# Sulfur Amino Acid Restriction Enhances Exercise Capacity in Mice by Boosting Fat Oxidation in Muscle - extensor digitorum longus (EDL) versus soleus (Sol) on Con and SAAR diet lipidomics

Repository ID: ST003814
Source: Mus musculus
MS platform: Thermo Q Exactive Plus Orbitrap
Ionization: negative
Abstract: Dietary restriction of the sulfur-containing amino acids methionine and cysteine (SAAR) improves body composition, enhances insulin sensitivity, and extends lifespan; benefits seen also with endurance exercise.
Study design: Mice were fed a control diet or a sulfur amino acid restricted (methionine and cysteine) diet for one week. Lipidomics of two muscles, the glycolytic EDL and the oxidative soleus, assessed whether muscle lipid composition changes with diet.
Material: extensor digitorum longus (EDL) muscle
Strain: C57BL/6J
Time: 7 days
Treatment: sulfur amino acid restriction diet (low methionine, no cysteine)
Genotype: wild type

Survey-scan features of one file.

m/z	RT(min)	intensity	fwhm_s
725.361	6.34	6.1e5	35
427.234	6.34	6.1e5	33
481.185	6.34	5.5e5	15
510.219	6.34	5.3e5	36
801.413	6.34	4.5e5	17
705.312	6.34	3.5e5	13
763.354	6.34	2.7e5	10
471.164	6.34	2.6e5	10
741.355	6.34	2.4e5	13
485.180	6.34	2.3e5	14
683.349	6.34	2.1e5	13
237.150	6.34	1.7e5	7
727.376	6.37	8.7e5	19
445.209	6.37	7.3e5	25
555.222	6.37	5.9e5	22
629.259	6.37	3.7e5	15
572.257	6.37	3.0e5	14
513.211	6.37	2.9e5	27
619.275	6.37	2.7e5	8
621.274	6.37	2.6e5	14
540.231	6.37	2.5e5	15
463.211	6.37	2.5e5	6
441.214	6.37	2.4e5	13
661.344	6.37	2.3e5	6
259.155	6.37	2.3e5	44
494.233	6.37	1.9e5	7
487.255	6.39	1.0e6	32
689.318	6.39	6.2e5	15
287.187	6.39	4.5e5	24
271.155	6.39	3.4e5	39
389.197	6.39	2.9e5	6
691.317	6.39	2.9e5	8
471.183	6.39	2.8e5	13
485.217	6.39	2.7e5	53
761.337	6.39	2.5e5	17
496.204	6.39	2.3e5	11
273.207	6.39	2.1e5	6
359.172	6.41	5.3e5	22
685.329	6.41	4.1e5	8
270.208	6.41	3.9e5	6
411.161	6.41	3.2e5	7
509.297	6.41	2.3e5	6
397.187	6.41	2.3e5	31
615.282	6.44	1.0e6	21
409.164	6.44	1.0e6	11
467.206	6.44	8.9e5	15
313.203	6.44	7.7e5	39
413.219	6.44	6.1e5	40
491.215	6.44	5.9e5	14
687.301	6.44	5.2e5	32
429.214	6.44	5.0e5	33
221.082	6.44	4.4e5	11
951.466	6.44	4.2e5	8
337.239	6.44	4.2e5	17
673.323	6.44	3.5e5	13
367.177	6.44	3.5e5	24
498.220	6.44	3.5e5	18
508.010	6.44	3.4e5	7
640.284	6.44	2.9e5	17
609.277	6.44	2.9e5	15
377.219	6.44	2.6e5	56
611.293	6.46	9.4e5	10
613.265	6.46	8.5e5	28
411.239	6.46	6.9e5	37
357.229	6.46	5.9e5	43
711.381	6.46	5.8e5	18
647.269	6.46	5.0e5	11
568.262	6.46	4.1e5	17
473.198	6.46	3.9e5	21
449.195	6.46	3.7e5	11
435.261	6.46	3.5e5	14
469.204	6.46	3.4e5	13
373.224	6.46	3.3e5	17
277.145	6.46	3.2e5	11
343.177	6.46	3.2e5	22
265.144	6.46	3.1e5	14
506.013	6.46	3.0e5	7
361.224	6.46	3.0e5	14
585.234	6.46	2.7e5	14
595.256	6.46	2.6e5	15
603.280	6.46	2.4e5	6
541.242	6.48	1.0e6	26
227.129	6.48	9.4e5	29
301.202	6.48	9.2e5	14
839.367	6.48	6.8e5	8
585.311	6.48	6.5e5	7
579.267	6.48	5.9e5	36
473.986	6.48	5.7e5	7
475.983	6.48	5.5e5	7
581.318	6.48	5.4e5	19
667.318	6.48	4.8e5	24
341.161	6.48	4.6e5	60
857.440	6.48	4.2e5	13
495.245	6.48	3.5e5	6
329.161	6.48	3.3e5	24
395.148	6.48	3.1e5	7
608.066	6.48	2.7e5	14
487.292	6.48	2.6e5	11
637.344	6.51	1.1e6	22
229.181	6.51	9.8e5	10
593.282	6.51	9.1e5	26
285.171	6.51	8.5e5	40
573.233	6.51	8.3e5	11
267.160	6.51	7.4e5	37
477.199	6.51	5.9e5	7
287.223	6.51	5.3e5	11
269.155	6.51	4.3e5	7
569.239	6.51	4.2e5	19
600.251	6.51	4.2e5	10
935.470	6.51	4.2e5	7
329.234	6.51	3.8e5	17
643.275	6.51	3.2e5	17
463.257	6.51	3.2e5	21
784.406	6.51	3.0e5	7
223.029	6.53	9.5e5	7
861.434	6.53	9.5e5	11
718.314	6.53	8.9e5	10
415.234	6.53	8.0e5	28
535.343	6.53	5.9e5	17
286.145	6.53	5.7e5	8
529.242	6.53	5.5e5	15
415.198	6.53	4.6e5	49
371.208	6.53	4.3e5	45
625.342	6.53	4.2e5	24
431.194	6.53	3.7e5	15
499.196	6.55	1.0e6	11
283.155	6.55	8.6e5	36
257.140	6.55	5.7e5	33
593.318	6.55	5.7e5	35
599.287	6.55	5.2e5	24
267.124	6.55	4.4e5	14
359.208	6.55	4.3e5	22
745.342	6.55	4.1e5	22
355.177	6.55	4.1e5	37
526.215	6.55	3.7e5	10
841.444	6.55	3.3e5	12
709.366	6.58	1.0e6	24
275.165	6.58	9.7e5	12
421.226	6.58	8.9e5	8
551.307	6.58	8.8e5	18
847.439	6.58	7.5e5	7
783.403	6.58	7.1e5	17
397.224	6.58	6.7e5	36
823.371	6.58	6.6e5	7
225.186	6.58	6.4e5	6
597.313	6.58	6.1e5	19
433.246	6.58	5.5e5	29
535.241	6.58	5.3e5	25
473.217	6.58	4.8e5	7
737.323	6.58	4.4e5	7
677.375	6.58	4.4e5	25
479.251	6.58	4.4e5	11
345.228	6.58	4.4e5	12
491.287	6.58	4.3e5	33
475.220	6.58	4.3e5	36
393.229	6.58	3.9e5	58
281.139	6.58	3.7e5	24
339.200	6.60	9.1e5	8
671.307	6.60	7.8e5	24
323.150	6.60	7.3e5	35
251.129	6.60	7.0e5	40
991.496	6.60	6.8e5	11
471.260	6.60	6.7e5	36
663.286	6.60	6.3e5	8
321.171	6.60	5.7e5	46
383.172	6.60	5.4e5	7
765.391	6.60	4.8e5	24
381.193	6.60	4.8e5	40
621.349	6.60	4.7e5	35
327.182	6.60	4.5e5	40
519.245	6.62	1.0e6	25
523.276	6.62	9.4e5	18
693.371	6.62	8.1e5	19
351.182	6.62	8.0e5	18
785.380	6.62	6.5e5	18
767.408	6.62	6.1e5	18
459.225	6.62	6.0e5	35
721.402	6.62	5.6e5	19
723.380	6.62	4.7e5	31
249.113	6.62	4.7e5	31
471.224	6.62	4.2e5	28
461.277	6.62	4.1e5	19
749.398	6.62	3.7e5	19
531.243	6.62	3.6e5	26
417.250	6.62	3.5e5	39
859.417	6.62	3.4e5	8
337.166	6.62	3.4e5	43
751.413	6.62	3.4e5	11
341.197	6.64	9.5e5	33
619.334	6.64	9.2e5	19
425.159	6.64	8.8e5	8
339.218	6.64	8.7e5	38
733.344	6.64	8.5e5	11
545.297	6.64	8.4e5	22
597.270	6.64	8.2e5	31
457.281	6.64	7.2e5	22
443.229	6.64	6.9e5	29
419.230	6.64	6.9e5	24
670.083	6.64	6.9e5	6
633.313	6.64	6.9e5	25
